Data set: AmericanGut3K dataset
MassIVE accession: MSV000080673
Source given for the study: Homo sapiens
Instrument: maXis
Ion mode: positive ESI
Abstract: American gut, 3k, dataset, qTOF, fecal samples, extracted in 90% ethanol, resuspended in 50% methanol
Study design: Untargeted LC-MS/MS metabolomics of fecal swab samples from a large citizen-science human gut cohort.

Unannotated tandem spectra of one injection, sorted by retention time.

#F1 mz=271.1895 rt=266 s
117.9299,9 119.0120,10 198.8656,9 213.0204,19 227.0187,16
231.1100,12 238.1630,12 268.9206,12 269.2247,11 271.1888,100

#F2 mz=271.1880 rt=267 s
103.0731,7 217.1985,7 224.9395,5 226.0385,6 229.1174,6
254.1776,7 255.1462,11 258.9463,7 269.1526,7 271.1891,100

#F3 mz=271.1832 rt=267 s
157.1008,93 167.8740,52 170.9839,74 184.0884,100 207.2088,55
211.0867,59 219.8813,59 226.0760,62 244.1437,74 253.8561,57

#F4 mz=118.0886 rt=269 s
99.9684,4 118.0862,100

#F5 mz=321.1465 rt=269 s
131.0002,10 145.0506,10 154.9416,13 169.0257,9 191.1102,9
207.1095,10 220.9497,9 276.9305,9 285.2034,10 321.1483,100

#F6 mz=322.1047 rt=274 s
159.1162,9 199.1703,6 202.0768,6 217.0775,7 219.0810,6
260.9939,5 274.1165,7 302.8817,6 319.1494,7 322.1079,100

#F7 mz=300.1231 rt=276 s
184.1133,15 212.1069,10 268.0966,100 269.1006,22

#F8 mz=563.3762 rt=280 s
117.0873,9 235.1696,9 323.1004,9 363.8937,10 401.4174,9
492.0529,12 508.3649,9 522.8685,10 524.3395,9 563.3800,100

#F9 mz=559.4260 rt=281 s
117.0903,100 142.0609,16 173.1232,16 175.1320,55 234.1729,19
345.0057,22 421.1627,16 541.3887,56 557.2864,16 559.4229,21

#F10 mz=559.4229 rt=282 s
91.0575,16 115.0780,23 117.0907,100 175.1312,22 308.9268,18
416.3988,16 494.4480,18 525.3032,17 541.3951,76 542.4317,23

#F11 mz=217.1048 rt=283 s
97.9886,5 133.9314,8 134.1557,9 143.9965,9 158.1092,5
159.9981,5 163.9724,11 169.1087,9 203.1158,10 217.1055,100

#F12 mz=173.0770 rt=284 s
119.0011,10 128.9894,11 130.9294,9 131.0898,8 145.1008,7
150.0150,6 153.9582,9 167.9509,13 173.0776,100

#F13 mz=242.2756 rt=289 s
97.0486,58 123.1208,62 167.1057,65 191.1869,85 193.7696,35
223.0276,100 231.9259,67

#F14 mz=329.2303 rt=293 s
79.0542,10 84.0813,10 98.9824,16 101.0394,11 215.0256,9
220.0097,11 233.1322,9 251.1476,9 316.1949,9 329.2286,100

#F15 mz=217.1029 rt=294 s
77.0103,6 105.0688,7 133.9294,5 134.9631,11 137.0971,11
188.0582,8 190.9564,9 217.1026,100

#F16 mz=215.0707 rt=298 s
184.1198,22 185.1116,16 186.0574,25 190.0528,19 191.0215,18
200.0280,16 201.0657,27 206.0753,18 212.1076,51 215.0717,100

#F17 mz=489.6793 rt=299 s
268.0971,62 269.1007,12 280.0654,18 298.0753,20 316.0862,14
319.0977,14 328.1026,18 333.1134,44 342.1180,48 489.6794,100

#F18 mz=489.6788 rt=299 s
268.0970,65 269.1001,13 280.0650,17 298.0753,21 316.0856,16
319.0976,14 328.1025,21 333.1132,47 342.1184,50 489.6793,100

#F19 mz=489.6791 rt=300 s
268.0969,58 269.1000,11 280.0652,16 298.0751,18 316.0855,14
319.0973,12 328.1022,18 333.1132,41 342.1180,45 489.6792,100

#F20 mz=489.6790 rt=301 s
184.1124,7 268.0970,40 280.0648,11 298.0750,11 316.0863,10
319.0980,8 328.1026,12 333.1130,29 342.1185,31 489.6792,100

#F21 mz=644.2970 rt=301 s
268.0970,100 269.1007,17 314.1391,37 315.1415,8 333.1138,24
336.1211,94 342.1183,23 489.6791,58 490.1813,33 490.6821,9

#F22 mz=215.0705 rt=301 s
82.9792,12 123.1146,17 168.0813,11 184.1155,98 190.0468,19
200.0422,20 205.0373,14 206.0641,14 212.1122,19 215.0729,100

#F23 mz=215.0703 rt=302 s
80.8975,8 84.9980,9 177.0437,8 184.1130,37 185.1195,11
195.0648,21 200.0383,16 204.0670,13 212.1072,29 215.0734,100

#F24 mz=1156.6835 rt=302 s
212.1656,83 268.0983,23 336.1162,60 338.2119,21 390.2472,22
425.2342,34 443.2464,38 669.4219,25 946.5381,27 1156.6802,100

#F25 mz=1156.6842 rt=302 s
336.1218,48 337.1362,24 398.0841,19 425.2401,33 470.2553,24
538.3225,19 601.3621,25 650.2520,20 945.5326,35 1156.6785,100

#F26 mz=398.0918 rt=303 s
268.0663,11 268.1002,9 280.0664,40 298.0742,58 299.0781,19
316.0834,33 334.0988,21 336.1218,13 342.0641,10 398.0886,100

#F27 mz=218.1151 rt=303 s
184.1121,21 186.0525,11 195.0593,13 197.0599,8 204.0643,49
206.0671,21 212.1099,25 213.1112,11 215.0718,100 218.1186,49

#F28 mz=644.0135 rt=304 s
268.0978,60 269.1006,15 308.0911,4 314.1369,37 315.1471,8
333.1151,7 336.1213,100 342.1199,14 489.6789,18 490.1835,6

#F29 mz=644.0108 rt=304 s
268.0964,70 269.0977,9 314.1375,48 315.1397,8 336.1210,100
342.1137,7 489.6783,13

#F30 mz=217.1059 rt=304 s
166.0004,10 184.1123,22 190.0517,11 195.0601,12 204.0635,11
204.0978,9 206.0680,20 212.1078,20 215.0685,81 217.1047,100

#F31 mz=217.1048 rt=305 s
157.1016,5 162.0875,11 174.0712,5 184.1126,11 185.0772,5
197.0581,7 204.0630,24 212.1075,10 215.0719,100 217.1050,73

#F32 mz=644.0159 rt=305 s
268.0950,95 308.9750,6 314.1306,15 315.3601,7 329.2494,8
333.1252,9 336.1207,100 337.1190,10 469.1542,7 622.1492,9

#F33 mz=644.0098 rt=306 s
169.0255,8 212.1149,7 255.1089,9 262.9238,8 268.0987,25
314.1360,24 327.9386,8 336.0658,11 336.1186,100 623.0300,7

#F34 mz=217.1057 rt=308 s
105.0681,5 121.9918,8 181.0898,7 184.1073,6 188.0246,4
191.9474,4 212.0951,5 215.0665,16 217.1066,100

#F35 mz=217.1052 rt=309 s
91.0540,14 97.9896,10 107.0861,9 121.1017,8 125.9649,8
190.0478,9 191.0879,8 212.1070,10 215.0778,12 217.1024,100

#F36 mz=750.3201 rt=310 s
118.9910,7 156.9803,7 198.0875,8 336.1229,100 337.1206,18
437.1978,31 438.2040,10 688.6321,7 710.1815,7 720.5042,7

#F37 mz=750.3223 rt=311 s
134.9653,5 149.0207,6 336.1223,100 337.1254,30 437.1938,33
438.1945,8 487.0310,5 639.0633,6 673.0125,6 707.0444,6

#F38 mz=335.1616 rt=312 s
176.9669,11 228.9719,11 261.1669,10 277.1474,13 285.1869,10
308.0904,28 313.2084,10 333.1681,11 333.2292,14 335.1616,100

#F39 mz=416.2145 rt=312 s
103.0410,8 119.0865,100 128.9867,8 129.0607,10 131.9319,9
135.0799,10 181.0527,9 237.0522,8 361.0500,9 379.2860,8

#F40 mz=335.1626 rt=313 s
128.0604,77 129.0729,75 157.0121,86 157.0661,91 213.0810,70
243.1443,100 277.9438,100 279.2057,64 279.2302,64 289.8845,64

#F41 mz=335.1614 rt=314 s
98.0686,9 105.0718,7 151.1146,8 165.0547,14 217.9877,12
248.1318,10 250.1031,7 295.2430,9 309.1817,8 335.1599,100

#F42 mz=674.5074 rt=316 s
117.0919,30 175.1332,79 233.1738,19 295.0889,19 372.1905,19
411.0460,26 452.3232,19 558.4711,21 657.4482,20 674.5116,100

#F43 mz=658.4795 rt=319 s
115.0762,12 117.0909,92 175.1311,100 233.1768,63 248.1677,10
291.2185,39 349.2549,11 407.2604,11 485.3867,14 655.2501,12

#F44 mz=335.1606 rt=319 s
99.1182,6 118.9904,5 151.0918,6 187.1502,7 192.0874,6
217.0056,6 231.1067,6 237.2282,6 258.9776,6 335.1638,100

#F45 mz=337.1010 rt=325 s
136.9710,3 151.0936,4 171.1357,4 229.1261,3 236.9228,4
239.9265,4 319.2483,4 335.1668,42 335.2196,5 337.1034,100

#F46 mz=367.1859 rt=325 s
143.0864,7 153.0888,9 155.0621,7 175.8619,7 211.0022,12
240.8504,7 312.8817,7 336.0288,9 365.1737,7 367.1878,100

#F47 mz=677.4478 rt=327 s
80.9472,11 336.1153,15 349.1908,12 489.0187,11 585.2990,10
589.0462,13 618.9913,12 657.2312,10 674.5046,11 677.4465,100

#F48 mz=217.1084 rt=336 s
133.9249,5 156.9385,8 188.1007,7 202.0797,5 217.1057,100

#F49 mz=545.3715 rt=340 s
145.0069,8 186.0046,8 204.0977,9 220.0264,9 237.1120,8
285.1919,9 441.9155,8 484.9928,8 493.9921,8 545.3664,100

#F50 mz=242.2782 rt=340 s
136.9728,59 141.0664,78 176.9603,46 185.1243,84 221.9268,100

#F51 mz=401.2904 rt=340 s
100.9938,72 102.0916,100 159.0790,62 197.1673,69 225.9342,67
259.0255,67 286.8432,79 299.0841,59 353.1169,64 395.9644,64

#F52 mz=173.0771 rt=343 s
85.0212,5 112.9497,9 131.9284,17 133.9345,12 152.9516,7
173.0794,100

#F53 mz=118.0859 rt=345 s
74.9406,6 118.0870,100

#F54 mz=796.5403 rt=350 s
80.9471,10 138.0542,10 162.9256,12 165.0582,13 329.1831,10
410.7660,9 540.8312,11 599.0735,10 713.0235,9 796.5440,100

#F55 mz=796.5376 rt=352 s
156.0997,96 257.1582,59 519.9996,76 559.7443,84 615.3691,59
702.4213,55 729.9320,74 784.1232,65 793.6020,100 794.5074,53

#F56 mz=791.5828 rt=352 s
168.0663,63 176.1240,89 211.0238,61 233.1729,100 258.1393,67
291.2178,72 390.8919,76 490.1663,78 713.3915,72 774.5480,78

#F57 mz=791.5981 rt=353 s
81.0681,63 117.0875,100 175.0869,52 233.1703,50 270.1254,63
398.2107,60 614.8986,56 691.5236,58 733.5866,56 773.7619,60

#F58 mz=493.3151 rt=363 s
171.0567,8 187.1137,7 238.1204,6 428.9750,6 430.2709,8
441.8110,14 449.2579,6 475.9777,6 493.3176,100

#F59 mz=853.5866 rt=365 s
230.9874,12 251.0759,7 432.1082,7 522.3416,7 583.3426,12
586.8929,8 729.5157,8 812.9961,8 849.6459,9 853.5936,100

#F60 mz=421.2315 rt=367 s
81.0704,6 129.0716,5 131.1213,5 194.9077,5 221.0593,8
229.0769,5 256.0021,5 321.1475,16 419.1808,5 421.2366,100

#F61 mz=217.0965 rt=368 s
119.0846,56 140.0686,44 146.1093,76 168.0217,100

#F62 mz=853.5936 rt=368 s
105.0660,6 150.0954,6 164.9319,5 358.2150,5 560.2258,5
629.9594,5 812.0591,5 849.6331,5 850.6385,12 853.5857,100

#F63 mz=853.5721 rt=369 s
79.0554,8 97.1027,10 121.1054,9 313.2700,8 393.1967,9
417.2860,8 687.2310,9 783.0259,10 819.0593,8 853.5831,100

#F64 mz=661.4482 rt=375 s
227.2021,53 228.2006,14 274.9684,18 463.2554,19 522.0002,16
544.9908,17 587.4924,16 658.4728,63 659.4340,18 661.4479,100

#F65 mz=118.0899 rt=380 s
115.0555,12 116.0539,7 118.0869,100

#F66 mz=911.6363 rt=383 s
117.0884,60 215.1492,81 231.1383,95 235.1701,65 269.1200,58
373.1151,81 477.3161,58 501.1627,100 520.2662,63 908.6695,91

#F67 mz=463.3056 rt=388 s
149.0829,4 283.1753,6 323.2654,7 349.0245,6 384.0245,5
384.6827,5 408.1664,6 454.8613,6 461.3381,7 463.3035,100

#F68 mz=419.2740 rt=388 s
108.0460,11 123.0808,6 136.9744,5 182.0295,4 221.0509,6
227.2065,6 233.1190,4 251.0484,6 282.0410,5 419.2774,100

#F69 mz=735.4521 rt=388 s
162.9254,7 191.1278,8 204.1086,7 351.7254,9 417.2364,8
437.1896,7 523.3096,7 628.9913,10 633.4245,9 735.4521,100

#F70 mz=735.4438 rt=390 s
87.0448,8 175.1278,10 197.1295,8 200.0844,8 302.0761,11
498.9628,9 547.1736,8 643.4302,8 689.4438,17 735.4478,100

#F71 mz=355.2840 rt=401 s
91.0526,10 123.9041,10 187.1500,11 286.2682,10 295.2871,12
313.2935,29 326.8969,10 331.3059,33 353.3072,11 355.2808,100

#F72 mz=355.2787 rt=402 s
101.0781,7 153.1703,8 158.1111,9 217.1972,6 270.9233,8
283.2645,6 313.2940,7 331.3004,25 333.2960,7 355.2825,100

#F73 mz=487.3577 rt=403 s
157.0824,5 256.2678,4 273.1341,4 417.1913,4 424.9558,4
426.9738,5 444.0517,4 448.2825,4 485.4389,4 487.3620,100

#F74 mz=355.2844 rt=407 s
151.1147,3 231.1405,3 266.8799,4 296.2768,7 313.2966,7
314.2883,4 331.3047,24 353.2780,4 353.6614,3 355.2804,100

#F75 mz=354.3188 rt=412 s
78.0038,74 127.0902,54 129.0695,67 147.0810,100 159.1221,53
203.1142,56 261.8528,70 313.2931,84 314.2385,61 332.3085,77

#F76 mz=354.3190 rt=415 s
75.0249,10 77.0080,17 181.0784,12 223.0778,10 280.0682,11
297.1555,9 313.2859,9 331.3005,100 335.3004,10 354.3220,50

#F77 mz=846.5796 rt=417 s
87.0444,20 384.8559,8 591.6317,9 596.2745,8 705.4117,8
706.7070,8 805.5255,16 808.0257,8 843.5444,9 846.5817,100

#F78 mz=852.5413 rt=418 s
182.0835,21 195.0898,21 210.0715,19 284.1629,19 319.1714,18
395.3350,19 484.3501,19 805.5294,62 848.5767,22 852.5382,100

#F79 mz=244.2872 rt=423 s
84.0842,25 85.0988,35 107.9677,18 148.0879,17 209.1883,18
242.2846,59 244.2891,100

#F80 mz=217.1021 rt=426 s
98.9904,11 121.0264,8 156.9440,7 217.1050,100

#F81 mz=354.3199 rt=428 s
109.0661,12 113.0793,29 129.0737,11 131.0865,15 295.2807,18
314.2934,25 321.3125,19 331.3006,90 332.3080,24 338.3443,100

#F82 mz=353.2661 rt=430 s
101.0421,20 113.0806,21 125.1363,14 183.0950,15 295.2842,21
313.2906,31 314.2931,20 331.3058,78 332.3016,20 353.2701,100

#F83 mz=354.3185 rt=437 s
113.0753,16 123.1141,11 131.0882,9 147.0863,14 155.0877,9
313.2899,44 314.2970,20 331.3006,100 332.3095,15 354.3167,32

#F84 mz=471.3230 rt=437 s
201.0934,75 204.1528,100 206.9688,61 250.1870,86 250.8456,83
323.0320,67 331.2298,78 380.1656,53 423.3297,72 468.9837,75

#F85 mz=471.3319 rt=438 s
99.0937,8 163.9043,7 217.9561,5 235.9787,12 243.0993,6
303.2090,7 363.1727,9 407.1746,6 424.7320,7 471.3287,100

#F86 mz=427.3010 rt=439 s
159.0671,7 222.1898,10 265.2361,6 319.2841,8 353.2668,6
383.8056,7 407.2959,5 425.3045,8 425.3605,7 427.3030,100

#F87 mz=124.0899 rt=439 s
123.9802,6 124.0457,16 124.0864,100 124.1112,10

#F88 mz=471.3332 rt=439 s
80.9504,6 233.0739,5 243.2604,11 318.8622,8 333.8415,9
425.7207,10 455.3514,11 469.1803,8 469.3942,14 471.3289,100

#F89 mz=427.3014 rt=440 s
80.9468,8 149.1376,8 184.8857,6 258.9538,7 303.8391,5
346.7927,5 387.2594,5 407.3328,8 410.2692,5 427.3016,100

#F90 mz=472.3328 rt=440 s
164.9192,74 196.9396,86 200.9247,93 222.0081,63 238.1482,70
242.2768,74 251.0540,54 367.2679,79 404.2577,72 472.3328,100

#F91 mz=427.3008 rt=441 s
115.0763,7 119.8950,8 190.0582,6 219.9855,7 268.2880,7
301.0059,7 312.9566,11 329.8303,8 381.3184,7 427.3066,100

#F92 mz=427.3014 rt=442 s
153.0044,11 162.9087,8 251.0354,7 291.1633,9 294.0895,7
389.3045,8 407.2900,7 425.0367,9 425.2897,12 427.3026,100

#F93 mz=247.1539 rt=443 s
124.0879,100 148.0887,11

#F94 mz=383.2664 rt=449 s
101.0051,10 123.0796,11 360.3469,5 381.3182,10 383.2715,100

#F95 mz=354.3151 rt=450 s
75.0264,17 97.1012,12 118.0761,7 131.0866,10 264.2678,8
313.2973,44 314.2971,15 331.3036,100 332.3058,24 333.2961,9

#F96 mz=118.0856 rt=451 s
117.9609,10 118.0864,100 118.5828,5

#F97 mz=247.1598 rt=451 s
124.0870,100 125.0951,8 148.0835,7 185.1052,7 185.8852,6
206.1391,7 247.1604,22

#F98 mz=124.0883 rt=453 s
123.0936,6 123.1200,5 124.0401,11 124.0859,100 124.1628,4

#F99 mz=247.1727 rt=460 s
83.0621,7 124.0867,100 125.0885,9 148.0883,20 176.1058,5
189.1316,9 212.1458,10 229.1975,4

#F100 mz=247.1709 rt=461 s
124.0609,5 124.0855,100 125.0895,7 165.1167,7 166.1163,5
167.0758,8 206.1474,10 223.1436,7 247.1682,35

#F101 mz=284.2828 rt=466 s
83.0861,51 89.0591,100 139.0060,100 195.1245,57 213.8957,89
242.2784,86 248.1774,80 261.8940,46 282.2179,57 282.2784,57

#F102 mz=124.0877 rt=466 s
82.1768,9 124.0872,100

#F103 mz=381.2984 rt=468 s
87.0429,11 125.1345,6 139.1462,7 169.0817,6 221.1395,7
267.7855,6 319.2426,10 321.1748,6 338.3382,25 381.2939,100

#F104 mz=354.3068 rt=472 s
75.0266,10 99.0600,21 113.0759,6 131.0883,23 160.0954,7
313.2894,39 331.3023,100 332.3028,21 333.2918,20 336.3210,7

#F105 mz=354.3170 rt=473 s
77.0044,7 95.0114,15 129.0770,20 145.1031,8 295.2757,12
313.2972,24 314.2926,12 331.3010,100 332.3015,37 354.3199,86

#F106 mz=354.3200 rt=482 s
77.0053,14 99.0643,13 113.0805,24 117.0717,15 147.0928,10
296.2900,19 313.2937,22 331.3017,100 332.3056,28 354.3183,58

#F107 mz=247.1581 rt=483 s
124.0860,100 125.0931,6 148.0873,18 149.0921,6 189.1158,8
206.1354,8 247.1599,13

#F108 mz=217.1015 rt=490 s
202.8666,6 217.1044,100

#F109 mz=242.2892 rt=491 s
85.1027,100 156.0592,16 160.0937,16 181.1467,16 185.1295,18
191.1840,20

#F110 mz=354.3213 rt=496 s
95.0143,12 113.0783,23 129.0788,13 295.2840,13 313.2925,41
313.3285,12 331.3022,100 332.3064,47 338.3384,12 354.3196,51

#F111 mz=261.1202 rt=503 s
119.0734,72 156.0727,100 203.0395,50 205.1161,89

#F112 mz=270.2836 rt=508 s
101.0717,5 117.1083,8 161.1343,7 223.2110,5 230.1011,7
242.2415,7 254.0560,6 258.9161,9 270.2815,100

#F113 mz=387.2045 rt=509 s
87.0643,12 124.0824,11 129.0598,9 167.0545,19 227.0274,9
323.8631,9 341.2022,10 385.2504,31 385.2913,8 387.2000,100

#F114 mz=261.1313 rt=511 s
189.0505,5 213.8787,7 231.0281,8 261.1307,100

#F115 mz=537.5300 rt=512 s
87.0446,12 115.0772,5 133.1028,6 157.1210,5 158.1236,6
281.2948,6 282.2803,100 283.2818,20 299.3126,18 310.3087,7

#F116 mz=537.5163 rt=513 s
278.2832,5 281.2957,11 282.2801,100 283.2812,15 299.0565,5
299.3051,10 300.3159,6 311.2944,5 496.0886,5 535.3201,4

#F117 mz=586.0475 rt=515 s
117.0909,11 247.1120,11 291.9587,12 393.9736,17 431.9124,12
446.0374,15 455.9882,16 558.0132,48 582.3833,13 586.0478,100

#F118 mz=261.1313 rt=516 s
164.9210,8 175.0582,7 217.1548,7 231.0104,6 233.8860,12
238.2642,10 246.0697,9 259.1136,5 261.1312,100
